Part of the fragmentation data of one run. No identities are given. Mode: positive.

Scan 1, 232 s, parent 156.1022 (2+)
86.0971 <1.00>
156.1020 <0.59>
128.1072 <0.29>
72.0815 <0.19>
69.0707 <0.12>
138.0910 <0.11>
58.0661 <0.06>
95.0862 <0.05>
97.0658 <0.05>
126.0911 <0.04>
110.0605 <0.03>
85.6030 <0.03>
86.3512 <0.02>
115.0953 <0.02>
139.0753 <0.02>
70.0659 <0.02>
85.3859 <0.02>
55.0551 <0.02>
121.7698 <0.02>
77.9332 <0.02>
114.0559 <0.02>
89.3984 <0.02>

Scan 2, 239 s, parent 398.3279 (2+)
303.2685 <1.00>
321.2784 <0.31>
67.0551 <0.20>
81.0706 <0.18>
81.0341 <0.13>
95.0861 <0.13>
79.0551 <0.10>
55.0550 <0.09>
98.0970 <0.09>
69.0705 <0.08>
91.0548 <0.08>
285.2570 <0.07>
121.1014 <0.07>
93.0705 <0.06>
109.1017 <0.06>
87.0447 <0.05>
95.0496 <0.05>
119.0859 <0.05>
133.1015 <0.05>
83.0862 <0.04>
97.1020 <0.03>
107.0859 <0.03>

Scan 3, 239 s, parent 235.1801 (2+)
86.0971 <1.00>
235.1805 <0.43>
217.0973 <0.26>
191.0815 <0.15>
118.0654 <0.12>
147.0917 <0.09>
173.0708 <0.07>
145.0760 <0.06>
58.0660 <0.05>
189.1028 <0.04>
91.0547 <0.04>
116.0500 <0.03>
161.1077 <0.03>
120.0810 <0.03>
146.0837 <0.01>
93.0703 <0.01>

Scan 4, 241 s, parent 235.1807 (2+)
86.0971 <1.00>
235.1806 <0.45>
217.0973 <0.22>
191.0815 <0.13>
147.0915 <0.09>
118.0654 <0.09>
58.0659 <0.07>
145.0756 <0.05>
91.0550 <0.03>
189.1026 <0.03>
173.0711 <0.03>
161.1073 <0.02>
120.0814 <0.02>
86.4530 <0.01>

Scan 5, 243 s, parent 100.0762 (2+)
100.0763 <1.00>
56.0504 <0.13>
82.0658 <0.04>
72.0815 <0.01>
55.0551 <0.01>

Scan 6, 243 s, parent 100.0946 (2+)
56.0504 <1.00>
82.0658 <0.29>
55.0551 <0.10>
72.0815 <0.10>

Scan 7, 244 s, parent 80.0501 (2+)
80.0502 <1.00>
53.0396 <0.02>

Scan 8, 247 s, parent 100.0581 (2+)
56.0504 <1.00>
82.0658 <0.31>
72.0816 <0.13>
55.0551 <0.11>

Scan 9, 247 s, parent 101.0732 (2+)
57.0537 <1.00>
56.0504 <0.65>
83.0692 <0.49>
56.0585 <0.15>
73.0849 <0.14>
55.0551 <0.06>

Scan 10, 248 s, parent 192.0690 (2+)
144.0656 <1.00>
104.0534 <0.79>
150.0584 <0.73>
98.0605 <0.48>
61.0115 <0.39>
56.0503 <0.35>
146.0636 <0.35>
133.0318 <0.21>
192.0665 <0.09>
68.0501 <0.05>
174.0575 <0.05>
153.2626 <0.04>
78.7676 <0.04>
75.4550 <0.04>
102.0553 <0.03>
131.4027 <0.03>
174.1493 <0.03>
90.1415 <0.03>
96.2182 <0.03>
70.6895 <0.03>
121.7740 <0.03>
107.8698 <0.03>

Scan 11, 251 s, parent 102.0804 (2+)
102.0810 <1.00>
56.0504 <0.10>
57.0542 <0.03>
82.0665 <0.03>
84.0732 <0.02>
86.3518 <0.01>
58.0574 <0.01>
107.8652 <0.01>
72.0821 <0.01>
76.1455 <0.01>
86.7987 <0.01>
79.4885 <0.01>
105.0091 <0.01>
98.7191 <0.01>
100.4231 <0.01>
54.1201 <0.01>
58.9278 <0.01>
70.2333 <0.01>
72.9054 <0.01>
100.1379 <0.01>
64.4081 <0.01>
116.3817 <0.01>

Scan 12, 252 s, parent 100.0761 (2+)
100.0762 <1.00>
56.0504 <0.13>
82.0658 <0.04>
72.0815 <0.01>
55.0551 <0.01>
57.0707 <0.01>

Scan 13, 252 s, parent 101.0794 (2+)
101.0796 <1.00>
57.0537 <0.08>
56.0504 <0.05>
83.0691 <0.04>
56.0585 <0.01>
73.0850 <0.01>

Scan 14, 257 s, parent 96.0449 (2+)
96.0450 <1.00>
68.0503 <0.04>
79.3215 <0.01>

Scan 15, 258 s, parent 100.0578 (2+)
56.0504 <1.00>
82.0659 <0.34>
72.0815 <0.13>
55.0551 <0.11>
57.0707 <0.04>

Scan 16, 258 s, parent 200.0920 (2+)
154.0864 <1.00>
200.0919 <0.46>
100.0763 <0.40>
101.0796 <0.33>
126.0918 <0.12>
84.0451 <0.10>
140.0709 <0.06>
182.0813 <0.04>
130.0501 <0.03>
70.0659 <0.03>
56.0504 <0.03>
108.0812 <0.01>
164.0708 <0.01>
68.0504 <0.01>
98.0607 <0.01>
82.7141 <0.01>
71.0500 <0.01>

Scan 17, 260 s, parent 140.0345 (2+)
140.0343 <1.00>
78.0346 <0.08>
122.0239 <0.05>
94.0291 <0.04>
122.0349 <0.02>
122.0605 <0.01>
66.0347 <0.01>
112.0399 <0.01>
86.3550 <0.01>
78.9008 <0.01>
77.7385 <0.01>
121.7726 <0.01>
56.0504 <0.01>
94.0652 <0.01>
78.8852 <0.01>
77.9333 <0.01>
96.2144 <0.01>
69.5341 <0.01>

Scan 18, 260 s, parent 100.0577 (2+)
56.0504 <1.00>
82.0659 <0.35>
55.0551 <0.13>
72.0815 <0.11>
57.0709 <0.04>

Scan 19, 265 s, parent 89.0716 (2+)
72.0452 <1.00>
72.0815 <0.14>
89.0716 <0.13>

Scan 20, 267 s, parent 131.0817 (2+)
88.0764 <1.00>
70.0659 <0.16>
131.0816 <0.12>
114.0553 <0.04>
70.0296 <0.03>

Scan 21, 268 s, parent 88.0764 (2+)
88.0764 <1.00>
70.0660 <0.25>
78.6974 <0.02>
59.9913 <0.02>
99.0655 <0.02>
78.6668 <0.02>
107.8703 <0.02>
82.2302 <0.02>
75.3544 <0.02>
78.6258 <0.01>
85.9771 <0.01>
82.2028 <0.01>
82.1535 <0.01>
89.9957 <0.01>
75.3831 <0.01>
82.2353 <0.01>
99.0162 <0.01>
77.8079 <0.01>
77.9372 <0.01>
94.3781 <0.01>
69.3418 <0.01>
94.2774 <0.01>

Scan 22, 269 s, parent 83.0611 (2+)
83.0612 <1.00>
94.1032 <0.09>
77.9345 <0.08>
78.2931 <0.08>
78.4442 <0.08>
75.0855 <0.08>
78.3670 <0.08>
55.0552 <0.08>
85.6421 <0.07>
85.5355 <0.07>
78.4782 <0.07>
89.6239 <0.07>
94.0018 <0.07>
64.4104 <0.07>
78.3491 <0.07>
93.9297 <0.07>
93.9515 <0.07>
78.3123 <0.06>
69.5806 <0.06>
61.1937 <0.06>
66.2897 <0.06>
63.8945 <0.06>

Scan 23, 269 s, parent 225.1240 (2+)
207.1130 <1.00>
225.1235 <0.76>
161.1073 <0.18>
164.1073 <0.13>
55.0552 <0.12>
182.1180 <0.10>
125.0712 <0.06>
190.0860 <0.02>
148.0766 <0.02>
208.0970 <0.02>
208.0614 <0.02>
78.1324 <0.02>
107.0613 <0.02>
85.3756 <0.02>
181.3804 <0.02>
120.0806 <0.02>
85.3956 <0.01>
78.0921 <0.01>
85.4106 <0.01>
80.0502 <0.01>
89.4393 <0.01>
86.3507 <0.01>

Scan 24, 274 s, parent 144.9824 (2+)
121.9665 <1.00>
62.9299 <0.50>
144.9824 <0.11>
103.9563 <0.05>
86.0609 <0.04>
107.8644 <0.02>
79.4579 <0.01>
90.8795 <0.01>
58.9301 <0.01>
95.2795 <0.01>
154.3423 <0.01>
154.3577 <0.01>
72.9745 <0.01>
86.8932 <0.01>
95.2857 <0.01>
79.5824 <0.01>
72.9214 <0.01>
86.8456 <0.01>
77.9358 <0.01>
66.3915 <0.01>
83.0294 <0.01>
79.4323 <0.01>

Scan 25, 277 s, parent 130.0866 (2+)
130.0865 <1.00>
84.0814 <0.21>
112.0760 <0.19>
67.0550 <0.13>
69.0708 <0.13>
70.0660 <0.04>
55.0188 <0.04>
81.9463 <0.02>
94.0666 <0.02>
89.7416 <0.02>
84.0453 <0.02>
113.0597 <0.02>
109.0972 <0.02>
95.0497 <0.02>
85.7140 <0.02>
81.9187 <0.01>
78.4217 <0.01>
72.0258 <0.01>
132.3214 <0.01>
98.7184 <0.01>
96.2051 <0.01>
85.7194 <0.01>

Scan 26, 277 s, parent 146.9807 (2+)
123.9646 <1.00>
64.9281 <0.49>
146.9804 <0.13>
82.3238 <0.03>
86.1083 <0.03>
105.9544 <0.03>
78.8137 <0.03>
78.7355 <0.02>
75.4632 <0.02>
94.5038 <0.02>
90.1592 <0.02>
86.0525 <0.02>
96.2110 <0.02>
78.7837 <0.02>
58.9281 <0.02>
121.7682 <0.02>
82.3559 <0.02>
153.4293 <0.02>
94.4395 <0.02>
82.3746 <0.02>
94.5654 <0.02>
82.3415 <0.02>

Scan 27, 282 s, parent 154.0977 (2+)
95.0610 <1.00>
154.0979 <0.50>
136.0870 <0.23>
112.0874 <0.21>
126.0916 <0.11>
68.0503 <0.06>
83.0610 <0.03>
108.0814 <0.03>
84.0452 <0.03>

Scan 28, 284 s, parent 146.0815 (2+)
76.0401 <1.00>
71.0501 <0.56>
121.7746 <0.17>
154.2453 <0.17>
86.3546 <0.16>
77.9350 <0.15>
70.6896 <0.15>
76.0502 <0.13>
79.3639 <0.13>
129.1739 <0.13>
79.5863 <0.13>
107.8692 <0.12>
132.2360 <0.12>
96.2169 <0.12>
77.8103 <0.12>
95.3547 <0.12>
95.2984 <0.12>
154.2106 <0.12>
76.1952 <0.11>
59.0958 <0.11>
99.9572 <0.11>
78.7597 <0.11>

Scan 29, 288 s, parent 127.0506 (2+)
127.0505 <1.00>
110.0241 <0.27>
84.0452 <0.09>
109.0401 <0.08>
82.0294 <0.04>
56.0504 <0.04>
54.0348 <0.03>
81.0454 <0.02>
79.4894 <0.01>
86.7944 <0.01>
83.0617 <0.01>
79.4374 <0.01>
83.0559 <0.01>
76.1416 <0.01>
86.8822 <0.01>
79.4825 <0.01>
105.1250 <0.01>
83.0228 <0.01>
58.9326 <0.01>
90.9710 <0.01>
79.4948 <0.01>
90.8978 <0.01>

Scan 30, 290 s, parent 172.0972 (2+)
172.0972 <1.00>
126.0916 <0.95>
154.0863 <0.62>
130.0864 <0.60>
84.0814 <0.44>
112.0759 <0.34>
70.0660 <0.34>
95.0498 <0.28>
113.0600 <0.20>
88.0765 <0.13>
116.0711 <0.13>
98.0970 <0.12>
67.0551 <0.06>
77.9406 <0.05>
131.0820 <0.05>
136.0754 <0.05>
79.4655 <0.05>
83.0387 <0.04>
76.1227 <0.04>
56.0506 <0.04>
69.0344 <0.04>
86.3613 <0.04>

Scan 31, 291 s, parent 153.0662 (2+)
153.0660 <1.00>
110.0604 <0.09>
126.0553 <0.08>
108.0449 <0.05>
80.0501 <0.03>
96.0448 <0.02>
136.0392 <0.02>
122.0243 <0.02>
82.0657 <0.01>
107.0497 <0.01>
92.0501 <0.01>
125.0601 <0.01>
78.0345 <0.01>
67.0422 <0.01>
70.0297 <0.01>
82.3239 <0.01>
78.7869 <0.01>
65.0394 <0.01>
79.0548 <0.01>
82.2892 <0.01>
135.0555 <0.01>
86.0782 <0.01>

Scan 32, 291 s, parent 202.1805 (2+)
202.1802 <1.00>
102.0919 <0.22>
156.1022 <0.08>
62.0610 <0.07>
84.0815 <0.05>
85.0656 <0.05>
184.0965 <0.04>
86.0971 <0.03>
58.0660 <0.02>
85.6123 <0.02>
85.6179 <0.02>
78.3299 <0.01>
85.5886 <0.01>
78.3611 <0.01>
78.3348 <0.01>
121.7820 <0.01>
75.0347 <0.01>
89.6754 <0.01>
159.0660 <0.01>
81.0706 <0.01>
85.6482 <0.01>
108.9748 <0.01>

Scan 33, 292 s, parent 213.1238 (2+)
213.1233 <1.00>
195.1132 <0.59>
177.1026 <0.21>
135.1172 <0.17>
185.1035 <0.15>
133.0762 <0.08>
121.0765 <0.08>
159.0918 <0.05>
185.1284 <0.05>
195.1357 <0.05>
88.0762 <0.03>
70.0660 <0.03>
79.0552 <0.03>
147.0920 <0.02>
81.6451 <0.02>
81.6759 <0.02>
78.1198 <0.02>
170.0797 <0.02>
78.1361 <0.02>
78.0754 <0.02>
81.7095 <0.02>
109.0767 <0.02>

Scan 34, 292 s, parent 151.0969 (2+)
57.0344 <1.00>
75.0449 <0.99>
59.0500 <0.24>
133.0861 <0.11>
152.8738 <0.05>
75.5149 <0.05>
78.8350 <0.05>
77.9443 <0.05>
81.0709 <0.04>
93.0552 <0.04>
96.2289 <0.04>
105.0702 <0.04>
58.9375 <0.03>
78.6259 <0.03>
78.6004 <0.03>
82.4146 <0.03>
73.0293 <0.03>
72.1933 <0.03>
138.5685 <0.03>
72.4548 <0.03>
82.3841 <0.03>
78.5650 <0.03>

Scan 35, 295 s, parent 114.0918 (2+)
114.0917 <1.00>
72.0815 <0.30>
86.0607 <0.28>
79.0549 <0.08>
96.0813 <0.07>
55.0551 <0.06>
69.0705 <0.05>
69.0343 <0.02>
72.9205 <0.02>
107.8795 <0.02>
68.0502 <0.02>
76.0764 <0.02>
97.0656 <0.02>
79.4091 <0.01>
86.7984 <0.01>
76.0815 <0.01>
110.4766 <0.01>
76.0547 <0.01>
79.4182 <0.01>
79.5173 <0.01>
86.3649 <0.01>
79.5662 <0.01>

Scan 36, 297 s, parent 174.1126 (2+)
128.1072 <1.00>
174.1125 <0.22>
156.1020 <0.20>
100.0761 <0.18>
110.0968 <0.07>
56.0504 <0.04>
114.0916 <0.03>
71.0737 <0.03>
55.0551 <0.03>
70.0660 <0.03>
69.0707 <0.03>
108.0810 <0.02>
82.0658 <0.02>
85.0655 <0.02>
128.1437 <0.02>
84.0814 <0.02>
93.0704 <0.01>
91.0545 <0.01>
86.0606 <0.01>
67.0550 <0.01>
90.0557 <0.01>
72.0817 <0.01>

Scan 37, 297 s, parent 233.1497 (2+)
86.0971 <1.00>
74.0608 <0.25>
233.1500 <0.20>
187.1445 <0.08>
132.1020 <0.08>
215.1394 <0.06>
56.0503 <0.05>
120.0659 <0.05>
69.0706 <0.04>
85.4685 <0.02>
217.8075 <0.02>
85.5077 <0.02>
153.6781 <0.02>
78.1295 <0.02>
107.8796 <0.02>
74.8419 <0.01>
78.1977 <0.01>
85.4348 <0.01>
70.6931 <0.01>
77.9417 <0.01>
211.0605 <0.01>
98.4397 <0.01>

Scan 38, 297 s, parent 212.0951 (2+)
212.0948 <1.00>
58.0660 <0.05>
72.0815 <0.04>
123.0115 <0.03>
90.0919 <0.03>
194.0812 <0.02>
88.0761 <0.01>
70.0659 <0.01>
59.0500 <0.01>
166.0863 <0.01>
152.0707 <0.01>
168.0686 <0.01>

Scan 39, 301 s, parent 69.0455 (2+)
69.0455 <1.00>

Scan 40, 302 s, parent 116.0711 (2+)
116.0709 <1.00>
98.0605 <0.38>
70.0659 <0.36>
55.0188 <0.18>
71.0499 <0.12>
55.0550 <0.09>
99.0444 <0.04>
57.0344 <0.04>
79.1148 <0.01>
56.0505 <0.01>
132.1277 <0.01>
86.4504 <0.01>
72.6630 <0.01>
86.3933 <0.01>
54.1223 <0.01>
86.4950 <0.01>
68.0500 <0.01>
53.5965 <0.01>
70.0214 <0.01>
79.4138 <0.01>
69.8807 <0.01>
84.9949 <0.01>

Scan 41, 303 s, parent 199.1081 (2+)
199.1079 <1.00>
156.1021 <0.59>
181.0980 <0.45>
163.0867 <0.18>
94.0659 <0.17>
70.0660 <0.15>
133.0760 <0.09>
82.0659 <0.09>
83.0616 <0.04>
108.0814 <0.04>
121.0766 <0.04>
120.0813 <0.04>
86.8804 <0.03>
151.0860 <0.03>
182.0814 <0.03>
92.0501 <0.03>
79.4419 <0.03>
109.0765 <0.03>
153.0913 <0.03>
107.8694 <0.03>
95.3877 <0.03>
76.1075 <0.03>

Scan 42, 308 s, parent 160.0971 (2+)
114.0918 <1.00>
142.0865 <0.85>
160.0970 <0.72>
72.0816 <0.54>
98.0606 <0.26>
118.0867 <0.22>
96.0814 <0.17>
85.0656 <0.13>
114.1281 <0.11>
55.0551 <0.10>
86.0608 <0.10>
70.0660 <0.09>
124.0758 <0.07>
86.0973 <0.07>
76.0400 <0.06>
67.0551 <0.05>
69.0344 <0.05>
100.0763 <0.04>
69.0706 <0.04>
58.0661 <0.02>
57.0345 <0.01>
90.0553 <0.01>

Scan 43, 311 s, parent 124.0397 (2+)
124.0396 <1.00>
80.0502 <0.15>
96.0450 <0.09>
78.0346 <0.04>
53.0394 <0.01>

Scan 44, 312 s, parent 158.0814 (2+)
112.0762 <1.00>
158.0814 <0.74>
84.0452 <0.19>
113.0298 <0.14>
69.0343 <0.10>
140.0708 <0.08>
112.0219 <0.05>
84.0815 <0.04>
140.1073 <0.04>
130.0865 <0.03>
56.0504 <0.02>
98.0604 <0.01>
95.0499 <0.01>
140.0167 <0.01>

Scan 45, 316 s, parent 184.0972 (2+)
184.0966 <1.00>
166.0862 <0.66>
138.0914 <0.43>
110.0968 <0.09>
148.0754 <0.04>
123.0674 <0.04>
94.0656 <0.04>
156.1016 <0.03>
95.0860 <0.03>
67.0549 <0.03>
110.0603 <0.03>
138.0549 <0.03>
83.1164 <0.03>
122.0597 <0.02>
136.0760 <0.02>
79.5131 <0.02>
86.3519 <0.02>
55.0551 <0.02>
76.1152 <0.02>
124.0753 <0.02>
83.0831 <0.02>
109.0530 <0.02>

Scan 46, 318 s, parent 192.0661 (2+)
146.0602 <1.00>
132.0479 <0.26>
174.0559 <0.19>
86.0607 <0.17>
128.0496 <0.15>
133.0320 <0.11>
105.0010 <0.10>
192.0647 <0.05>
55.0186 <0.04>
102.0376 <0.02>
174.1125 <0.02>
118.0651 <0.02>
85.0654 <0.02>
115.0216 <0.02>

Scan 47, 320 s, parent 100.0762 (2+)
100.0763 <1.00>
56.0504 <0.13>
82.0659 <0.04>
55.0551 <0.03>
72.0815 <0.01>
79.4535 <0.01>
83.0862 <0.01>
79.4271 <0.01>
72.9840 <0.01>
76.0854 <0.01>
79.4662 <0.01>
76.1216 <0.01>
86.8131 <0.01>

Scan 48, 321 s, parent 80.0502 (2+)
80.0502 <1.00>
53.0395 <0.01>

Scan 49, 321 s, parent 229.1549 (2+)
70.0660 <1.00>
229.1552 <0.68>
116.0709 <0.52>
86.0971 <0.26>
211.1107 <0.08>
200.1156 <0.05>
109.0764 <0.04>
69.0709 <0.03>
112.0760 <0.02>
139.0866 <0.02>
77.9301 <0.02>
86.3481 <0.02>
183.1143 <0.02>
95.0613 <0.02>
75.0142 <0.02>
85.5870 <0.02>
94.0557 <0.01>
75.1307 <0.01>
181.0978 <0.01>
78.3514 <0.01>
122.0841 <0.01>
78.2860 <0.01>

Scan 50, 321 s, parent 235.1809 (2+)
86.0971 <1.00>
235.1806 <0.46>
58.0659 <0.05>
110.0718 <0.04>
70.0661 <0.02>
217.0976 <0.01>
82.0534 <0.01>
85.4751 <0.01>

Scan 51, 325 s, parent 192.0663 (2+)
146.0602 <1.00>
174.0558 <0.16>
128.0497 <0.16>
132.0477 <0.16>
86.0608 <0.10>
105.0010 <0.06>
133.0320 <0.06>
192.0652 <0.04>
55.0188 <0.03>
118.0652 <0.02>
102.0375 <0.02>
174.1125 <0.01>
91.0548 <0.01>

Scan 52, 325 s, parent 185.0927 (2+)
185.0919 <1.00>
167.0816 <0.46>
149.0711 <0.45>
120.0686 <0.27>
121.0760 <0.09>
94.0655 <0.06>
69.0454 <0.06>
155.0819 <0.05>
139.0858 <0.03>
123.0551 <0.03>
137.0712 <0.03>
70.6889 <0.03>
85.3582 <0.02>
167.1053 <0.02>
66.0346 <0.02>
81.6084 <0.02>
93.7585 <0.02>
139.0756 <0.02>
95.0610 <0.02>
89.3726 <0.02>
119.0605 <0.02>
125.0710 <0.02>

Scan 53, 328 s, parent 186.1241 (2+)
140.0708 <1.00>
186.1252 <0.67>
112.0762 <0.30>
140.1068 <0.11>
114.0666 <0.06>
68.0503 <0.06>
55.0551 <0.05>
112.0514 <0.04>
73.0656 <0.04>
84.0814 <0.04>
94.0658 <0.03>
84.0452 <0.03>
70.0659 <0.03>
126.0551 <0.02>
168.0658 <0.02>
67.0550 <0.02>
56.0504 <0.02>
123.0792 <0.02>
168.0843 <0.01>

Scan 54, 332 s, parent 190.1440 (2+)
144.1384 <1.00>
190.1436 <0.66>
172.0967 <0.28>
144.1024 <0.24>
126.1279 <0.18>
172.1329 <0.11>
84.0818 <0.10>
70.0659 <0.09>
85.0653 <0.09>
148.0966 <0.08>
162.0549 <0.08>
112.0761 <0.07>
72.0815 <0.07>
86.0970 <0.07>
116.0710 <0.06>
86.0607 <0.06>
69.0707 <0.06>
102.0918 <0.06>
87.1003 <0.06>
116.0498 <0.05>
58.0659 <0.03>
55.0552 <0.03>

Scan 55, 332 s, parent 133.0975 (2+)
73.0659 <1.00>
115.0875 <0.97>
73.0407 <0.91>
72.0819 <0.90>
55.0554 <0.78>
94.4886 <0.69>
78.7701 <0.66>
82.3793 <0.63>
75.4332 <0.61>
98.0611 <0.60>
77.9375 <0.59>
96.2181 <0.58>
78.7512 <0.58>
86.1467 <0.57>
78.8709 <0.56>
82.4201 <0.56>
152.7951 <0.52>
75.4998 <0.52>
86.0726 <0.51>
82.2867 <0.51>
78.7592 <0.51>
90.1189 <0.51>

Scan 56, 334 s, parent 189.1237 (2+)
72.0816 <1.00>
86.0971 <0.86>
189.1238 <0.14>
55.0551 <0.12>
143.1175 <0.02>
144.1025 <0.02>
81.8983 <0.02>
115.0504 <0.02>
69.0705 <0.02>
75.0869 <0.02>
85.6612 <0.02>
78.3781 <0.02>
171.0839 <0.02>
132.0654 <0.01>
78.3535 <0.01>
78.5371 <0.01>
97.9042 <0.01>
115.0400 <0.01>
137.7765 <0.01>
90.5694 <0.01>
54.9358 <0.01>
78.0269 <0.01>

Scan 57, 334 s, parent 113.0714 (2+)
95.0610 <1.00>
113.0714 <0.65>
68.0503 <0.11>
70.0296 <0.03>
96.0086 <0.03>
96.0644 <0.01>
83.0498 <0.01>
78.8559 <0.01>
86.1559 <0.01>

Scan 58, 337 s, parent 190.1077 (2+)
144.1384 <1.00>
144.1023 <0.32>
190.1075 <0.30>
172.0969 <0.26>
126.1279 <0.20>
84.0814 <0.12>
85.0657 <0.10>
172.1327 <0.10>
72.0816 <0.09>
70.0659 <0.08>
102.0918 <0.08>
86.0974 <0.07>
148.0969 <0.07>
69.0707 <0.06>
58.0660 <0.06>
112.0762 <0.05>
87.1003 <0.05>
116.0709 <0.05>
86.0607 <0.05>
73.0849 <0.05>
67.0550 <0.05>
55.0550 <0.04>

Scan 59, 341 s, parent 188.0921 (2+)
170.0814 <1.00>
188.0917 <0.50>
142.0865 <0.32>
84.0452 <0.31>
96.0815 <0.15>
98.0605 <0.11>
128.0708 <0.10>
146.0604 <0.08>
124.0762 <0.04>
56.0504 <0.04>
86.0605 <0.04>
111.0444 <0.03>
85.7692 <0.03>
152.0712 <0.03>
78.4705 <0.03>
78.4527 <0.03>
126.0552 <0.03>
140.0709 <0.03>
170.1167 <0.03>
75.1658 <0.03>
81.9793 <0.03>
78.4045 <0.03>

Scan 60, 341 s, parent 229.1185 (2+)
70.0660 <1.00>
229.1186 <0.82>
116.0710 <0.30>
211.1080 <0.21>
86.0971 <0.19>
181.0974 <0.12>
139.0863 <0.07>
95.0612 <0.07>
193.0972 <0.06>
134.0844 <0.06>
200.1158 <0.06>
109.0767 <0.05>
113.0715 <0.02>
107.8754 <0.02>
137.0717 <0.01>
182.1050 <0.01>
69.0706 <0.01>
159.0561 <0.01>
175.0862 <0.01>
183.1134 <0.01>
81.7714 <0.01>
85.5408 <0.01>

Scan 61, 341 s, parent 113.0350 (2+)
95.0610 <1.00>
113.0350 <0.75>
70.0296 <0.28>
96.0087 <0.21>
68.0503 <0.13>
95.0246 <0.01>
83.0499 <0.01>

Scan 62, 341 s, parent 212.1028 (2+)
194.0934 <1.00>
58.0660 <0.32>
72.0816 <0.23>
123.0113 <0.21>
90.0919 <0.17>
126.0668 <0.11>
166.0861 <0.10>
184.0968 <0.10>
152.0818 <0.08>
69.0343 <0.07>
168.0690 <0.07>
88.0760 <0.07>
59.0499 <0.06>
87.0445 <0.06>

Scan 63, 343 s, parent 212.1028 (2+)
194.0934 <1.00>
58.0661 <0.33>
72.0816 <0.25>
123.0113 <0.23>
90.0919 <0.18>
166.0860 <0.16>
184.0968 <0.12>
126.0665 <0.11>
152.0816 <0.09>
124.0756 <0.08>
69.0342 <0.08>
59.0499 <0.07>
88.0763 <0.07>
168.0688 <0.07>
176.0820 <0.03>

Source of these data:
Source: Homo sapiens
MS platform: Thermo Q Exactive HF hybrid Orbitrap
Material: feces
Clinical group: peanut allergic
Sample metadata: chromatography: HILIC; SeQuant ZIC-pHILIC (150 x 2.1 mm,5um); allergic infant: Allergic 8 yrs
Data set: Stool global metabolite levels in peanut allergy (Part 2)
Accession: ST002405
